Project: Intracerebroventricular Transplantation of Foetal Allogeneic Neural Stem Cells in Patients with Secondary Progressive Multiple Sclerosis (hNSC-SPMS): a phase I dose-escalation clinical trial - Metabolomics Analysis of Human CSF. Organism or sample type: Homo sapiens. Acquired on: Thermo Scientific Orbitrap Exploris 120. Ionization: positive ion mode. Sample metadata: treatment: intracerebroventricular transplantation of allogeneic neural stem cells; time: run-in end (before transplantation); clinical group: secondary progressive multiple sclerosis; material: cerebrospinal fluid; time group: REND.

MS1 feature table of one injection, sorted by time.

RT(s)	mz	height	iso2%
38	782.8504	6.1e5	-
38	140.0683	6.0e5	-
38	850.8377	4.7e5	-
38	918.8252	4.2e5	-
38	220.9345	3.4e5	-
38	356.9096	2.9e5	-
38	646.8756	2.3e5	-
38	298.1874	2.1e5	-
38	334.9151	1.7e5	-
38	681.3705	1.7e5	-
38	756.8446	1.5e5	-
38	790.8375	1.4e5	-
38	203.2230	1.4e5	-
38	824.8319	1.3e5	-
38	688.8571	1.3e5	-
38	152.9472	1.1e5	-
38	541.1210	9.1e4	-
38	174.0292	6.0e4	-
39	760.3554	7.5e5	-
39	633.1505	7.3e5	-
39	726.3617	6.7e5	-
39	828.3430	6.1e5	-
39	424.8966	3.4e5	-
39	817.3452	3.0e5	-
39	665.8607	2.9e5	-
39	589.8852	2.9e5	-
39	492.8838	2.8e5	-
39	327.0516	2.7e5	-
39	885.3328	2.5e5	-
39	321.2400	2.3e5	-
39	749.3576	2.2e5	-
39	722.8512	2.1e5	-
39	919.3266	2.0e5	-
39	291.1931	1.5e5	-
39	926.8138	1.3e5	-
39	304.8944	1.2e5	-
39	470.8899	8.9e4	-
39	263.0563	8.8e4	-
39	647.3766	8.1e4	-
39	325.2350	7.4e4	-
39	440.8694	7.3e4	-
39	794.3492	6.2e5	-
39	692.3678	6.2e5	-
39	801.8353	4.7e5	-
39	733.8479	4.7e5	-
39	288.9224	4.7e5	-
39	699.8541	4.3e5	-
39	930.3239	4.3e5	-
39	767.8414	4.2e5	-
39	185.0420	4.0e5	-
39	964.3176	3.7e5	-
39	835.8289	3.6e5	-
39	411.0938	3.6e5	-
39	365.1935	3.3e5	-
39	745.3463	3.0e5	-
39	948.8066	3.0e5	-
39	711.3529	2.8e5	-
39	624.3803	2.8e5	-
39	628.8585	2.7e5	-
39	696.8458	2.7e5	-
39	169.0948	2.7e5	-
39	764.8325	1.9e5	-
39	832.8202	1.9e5	-
39	937.8096	1.9e5	-
39	734.3491	1.8e5	-
39	395.0391	1.8e5	-
39	700.3559	1.8e5	-
39	259.0641	1.6e5	-
39	575.1057	1.5e5	-
39	677.3586	1.5e5	-
39	474.9403	1.5e5	-
39	897.3304	1.4e5	-
39	166.0475	1.3e5	-
39	288.9182	1.2e5	-
39	161.1285	8.9e4	-
39	310.9129	7.5e5	-
39	601.3845	7.5e5	-
39	914.8131	7.5e5	-
39	718.8382	6.4e5	-
39	941.3218	6.3e5	-
39	786.8255	6.0e5	-
39	293.2087	4.3e5	-
39	381.2976	3.6e5	-
39	854.8126	3.3e5	-
39	635.1474	3.1e5	-
39	922.8008	3.1e5	-
39	560.8714	3.1e5	-
39	779.3399	3.0e5	-
39	707.1693	2.8e5	-
39	244.9237	2.7e5	-
39	847.3272	2.4e5	-
39	608.8697	2.2e5	-
39	146.1652	2.1e5	-
39	383.2041	2.0e5	-
39	631.8668	1.7e5	-
39	870.3235	1.6e5	-
39	406.9528	1.4e5	-
39	191.0767	5.8e5	-
39	174.9380	5.6e5	-
39	634.1510	4.6e5	-
